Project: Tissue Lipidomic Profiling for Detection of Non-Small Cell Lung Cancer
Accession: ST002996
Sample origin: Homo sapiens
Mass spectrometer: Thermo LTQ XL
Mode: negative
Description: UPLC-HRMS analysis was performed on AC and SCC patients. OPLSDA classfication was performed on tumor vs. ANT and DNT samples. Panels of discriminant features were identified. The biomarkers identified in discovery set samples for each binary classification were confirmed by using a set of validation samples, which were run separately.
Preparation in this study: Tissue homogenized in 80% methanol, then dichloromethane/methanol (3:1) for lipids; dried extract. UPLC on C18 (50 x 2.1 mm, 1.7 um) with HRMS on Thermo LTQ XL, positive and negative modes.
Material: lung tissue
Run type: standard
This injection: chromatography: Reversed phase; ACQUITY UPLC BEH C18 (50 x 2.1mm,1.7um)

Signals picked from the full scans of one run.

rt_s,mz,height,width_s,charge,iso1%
968,127.0026,5.1e4,37,-,-
968,182.0786,4.8e4,44,-,-
968,184.0786,4.7e4,35,-,-
968,341.0821,4.5e4,9,-,-
968,348.9577,4.3e4,20,-,-
968,178.9931,4.2e4,21,-,-
968,112.0028,3.9e4,8,-,-
968,277.0696,3.7e4,13,-,-
968,189.0763,3.7e4,10,-,-
968,321.0842,3.6e4,9,-,-
970,404.0925,5.1e4,8,-,-
970,104.9525,4.4e4,30,-,-
970,134.8936,4.4e4,8,-,-
970,112.9979,4.3e4,6,-,-
970,321.2110,4.1e4,8,-,-
970,360.9748,3.2e4,7,-,-
970,108.0190,2.7e4,15,-,-
971,539.1177,5.8e4,35,-,-
971,181.0512,4.8e4,37,-,-
971,357.0599,4.7e4,21,-,-
971,304.9686,3.3e4,17,-,-
971,197.0460,3.1e4,15,-,-
972,517.9907,5.6e4,67,-,-
972,299.0022,4.8e4,41,-,-
972,136.0506,4.7e4,28,-,-
972,191.9456,4.5e4,16,-,-
972,186.1128,3.4e4,13,-,-
972,181.0981,3.0e4,10,-,-
973,452.9241,5.0e4,14,-,-
973,417.1258,4.9e4,33,-,-
973,429.9976,4.1e4,27,-,-
973,135.0189,3.9e4,12,-,-
973,302.9532,3.9e4,12,-,-
973,143.8979,3.7e4,34,-,-
974,462.0645,5.5e4,10,-,-
974,232.9882,5.5e4,15,-,-
974,246.8525,5.2e4,28,-,-
974,353.2009,4.7e4,7,-,-
974,310.0898,4.3e4,13,-,-
974,196.0441,4.2e4,8,-,-
